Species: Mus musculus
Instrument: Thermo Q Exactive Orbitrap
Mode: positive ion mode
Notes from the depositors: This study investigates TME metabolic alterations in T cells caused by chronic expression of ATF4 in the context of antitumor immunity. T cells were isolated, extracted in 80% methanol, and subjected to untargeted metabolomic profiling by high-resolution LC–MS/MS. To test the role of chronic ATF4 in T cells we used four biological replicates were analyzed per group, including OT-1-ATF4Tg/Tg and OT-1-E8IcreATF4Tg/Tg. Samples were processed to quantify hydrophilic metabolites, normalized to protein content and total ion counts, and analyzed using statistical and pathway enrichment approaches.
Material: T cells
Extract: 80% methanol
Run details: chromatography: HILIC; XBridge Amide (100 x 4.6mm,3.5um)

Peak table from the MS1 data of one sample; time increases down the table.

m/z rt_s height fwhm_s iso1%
231.1335 1223 4.1e4 148 -
202.0558 1223 3.9e4 22 -
260.0438 1223 3.4e4 140 -
60.0576 1223 3.4e4 26 -
206.0273 1223 3.3e4 16 -
244.0663 1223 3.3e4 75 -
254.1596 1223 2.6e4 142 -
157.0606 1223 2.4e4 19 -
133.0989 1224 8.3e4 7 -
146.1174 1224 4.5e4 229 -
132.0772 1224 2.5e4 17 -
176.1280 1226 3.4e4 142 -
195.1128 1230 9.1e4 348 -
111.0553 1233 1.1e5 407 -
133.0990 1233 8.9e4 12 -
200.1279 1233 5.4e4 147 -
140.0705 1233 4.2e4 360 -
150.0760 1233 2.8e4 45 -
183.0763 1233 2.5e4 82 -
169.0970 1235 9.9e4 603 -
160.0967 1235 8.4e4 312 -
202.1438 1235 4.5e4 190 -
243.0823 1235 4.1e4 96 -
154.0861 1236 9.8e4 456 -
128.1069 1236 6.6e4 336 -
141.1134 1236 3.9e4 153 -
137.0790 1236 3.3e4 208 -
61.0480 1242 4.3e4 163 -
152.1282 1242 3.4e4 98 -
154.0609 1242 3.3e4 265 -
188.0916 1243 7.4e4 99 -
202.1072 1243 5.1e4 248 -
180.1017 1243 3.6e4 115 -
228.1227 1243 2.9e4 203 -
174.1123 1245 9.0e4 189 -
240.1438 1245 3.5e4 212 -
183.1126 1247 1.3e5 341 -
190.1436 1247 4.3e4 171 -
142.0863 1247 3.9e4 281 -
218.1384 1247 3.2e4 89 -
153.0658 1247 2.4e4 226 -
246.1331 1247 2.4e4 283 -
90.0550 1249 6.0e5 155 3
128.0706 1249 4.9e5 557 -
136.0756 1249 3.0e5 397 -
86.0600 1249 1.7e5 161 -
211.1439 1249 1.4e5 686 -
155.0814 1249 8.9e4 582 -
144.0477 1249 8.0e4 266 -
167.0813 1249 5.7e4 267 -
200.1836 1249 5.5e4 346 -
242.1747 1249 4.0e4 64 -
288.1955 1249 4.0e4 110 -
138.0548 1249 3.9e4 168 -
212.1642 1249 3.4e4 148 -
139.0970 1249 3.3e4 9 -
79.0212 1249 2.9e4 115 -
139.0865 1250 3.7e5 238 -
197.1283 1250 3.2e5 221 11
151.0865 1250 2.1e5 264 -
163.1327 1250 1.2e5 158 -
188.1280 1250 9.4e4 385 -
216.1214 1250 4.3e4 262 -
190.1073 1250 3.8e4 82 -
180.1210 1250 2.8e4 73 -
210.1121 1250 2.8e4 114 -
98.0600 1250 2.7e4 238 -
195.0763 1250 2.7e4 137 -
114.0549 1250 2.7e4 220 -
261.1231 1250 2.5e4 91 -
146.0870 1250 2.4e4 35 -
135.0803 1250 2.4e4 101 -
180.1592 1252 8.2e4 137 -
158.0810 1252 6.6e4 142 -
184.1331 1252 3.4e4 137 -
151.0963 1256 1.7e5 275 -
186.1123 1256 7.3e4 197 -
126.0913 1256 4.6e4 347 -
272.1853 1256 4.4e4 113 -
140.0899 1256 3.2e4 158 -
198.7105 1256 3.0e4 26 -
163.1116 1256 2.8e4 126 -
133.0990 1257 6.7e4 24 -
154.1225 1257 4.4e4 338 -
77.0709 1259 1.3e5 136 -
232.1540 1259 2.4e4 130 -
150.0582 1261 5.9e5 154 -
137.0708 1261 7.8e4 409 -
84.0444 1261 5.3e4 136 -
174.0760 1261 3.9e4 140 -
214.1435 1261 3.3e4 429 -
133.0792 1261 3.2e4 130 -
217.1544 1261 2.4e4 94 -
135.1013 1263 7.5e4 130 -
168.1229 1264 1.6e5 173 -
146.1592 1266 6.8e4 24 -
172.1330 1266 5.2e4 242 -
129.0659 1268 1.4e5 267 -
182.1174 1268 3.0e4 254 -
161.0707 1268 2.7e4 170 -
164.0818 1268 2.6e4 33 -
150.0912 1268 2.5e4 267 -
192.1017 1268 2.5e4 170 -
196.1179 1269 3.1e4 164 -
69.0448 1277 5.3e5 157 4
199.1803 1277 3.8e5 730 -
96.0444 1277 1.8e5 281 -
172.0966 1277 1.7e5 140 -
114.0914 1277 8.6e4 208 -
88.1121 1278 6.4e5 238 -
133.0990 1278 6.4e4 106 -
156.1017 1278 6.3e4 357 -
132.1201 1278 3.8e4 35 -
129.0740 1278 3.0e4 391 -
216.1592 1278 2.7e4 140 -
210.1332 1278 2.5e4 84 -
118.0827 1280 4.3e4 21 -
146.1592 1287 6.4e4 37 -
230.1747 1289 2.3e4 183 -
132.0969 1292 1.4e5 40 -
196.1330 1292 6.0e4 400 -
132.0848 1292 4.1e4 35 -
132.1195 1301 3.2e4 65 -
168.1017 1301 2.7e4 145 -
146.1590 1303 7.0e4 25 -
149.1582 1306 4.4e4 44 -
198.7107 1306 2.7e4 35 -
297.3088 1306 2.4e4 67 -
69.0448 1312 5.1e5 33 -
168.1224 1312 1.5e5 60 -
198.1487 1313 2.9e4 255 -
132.0967 1315 1.2e5 14 -
146.1589 1315 8.2e4 23 -
112.0757 1315 4.2e4 289 -
144.1018 1319 1.6e5 410 -
148.6566 1324 1.6e5 19 -
132.0970 1324 1.2e5 30 -
198.2089 1324 1.0e5 19 -
132.1209 1335 3.3e4 34 -
296.3055 1336 1.2e5 67 -
118.0821 1340 3.4e4 39 -
186.1236 1342 2.4e4 57 -
132.0971 1345 1.0e5 37 -
132.0976 1345 9.5e4 18 -
123.0553 1367 5.9e5 118 -
133.1075 1367 2.4e4 18 -
168.1226 1375 1.1e5 84 -
198.7106 1377 2.4e4 41 -
132.0967 1379 8.5e4 109 -
146.1589 1379 7.4e4 43 -
118.0819 1379 3.2e4 161 -
132.0977 1384 7.9e4 77 -
60.0576 1386 2.6e4 210 -
133.1075 1386 2.4e4 114 -
229.2023 1395 5.0e4 171 -
132.1204 1399 2.5e4 41 -
146.1596 1406 6.7e4 73 -
118.0827 1413 2.3e4 77 -
146.1601 1415 5.8e4 20 -
198.2088 1424 6.9e4 21 31
69.0448 1425 5.5e5 138 -
178.1225 1429 1.8e5 108 -
204.2262 1429 2.4e4 127 -
146.1603 1438 6.2e4 27 -
146.1592 1442 5.9e4 54 -
132.1204 1458 2.6e4 23 -
88.1121 1461 6.3e5 56 -
140.1069 1472 6.9e4 285 -
179.1541 1472 6.6e4 27 -
132.0977 1472 5.6e4 27 -
156.0807 1474 7.0e4 32 -
201.1384 1474 3.6e4 45 -
106.0457 1474 2.9e4 30 -
228.1956 1476 1.6e5 14 -
165.1386 1476 1.0e5 59 -
132.0969 1476 6.8e4 36 -
193.1698 1476 5.2e4 46 -
286.2484 1476 4.5e4 13 -
266.1515 1476 4.0e4 13 -
273.2534 1476 3.8e4 14 -
227.1538 1476 3.3e4 28 -
197.1647 1476 2.9e4 52 -
356.2791 1476 2.5e4 11 -
201.1020 1476 2.4e4 278 -
137.1073 1478 2.8e5 101 10
106.0685 1478 1.1e5 275 -
488.3579 1478 8.3e4 20 29
159.0916 1478 5.1e4 90 -
380.3365 1478 3.7e4 18 -
154.1589 1478 2.9e4 59 -
468.3888 1478 2.9e4 18 -
164.1069 1478 2.8e4 306 -
152.1262 1478 2.7e4 23 -
272.2582 1478 2.6e4 18 -
166.1225 1478 2.6e4 111 -
399.2497 1478 2.4e4 16 -
444.3314 1479 1.1e5 16 25
400.3051 1479 8.9e4 18 22
230.2476 1479 7.6e4 20 -
532.3842 1479 6.3e4 16 27
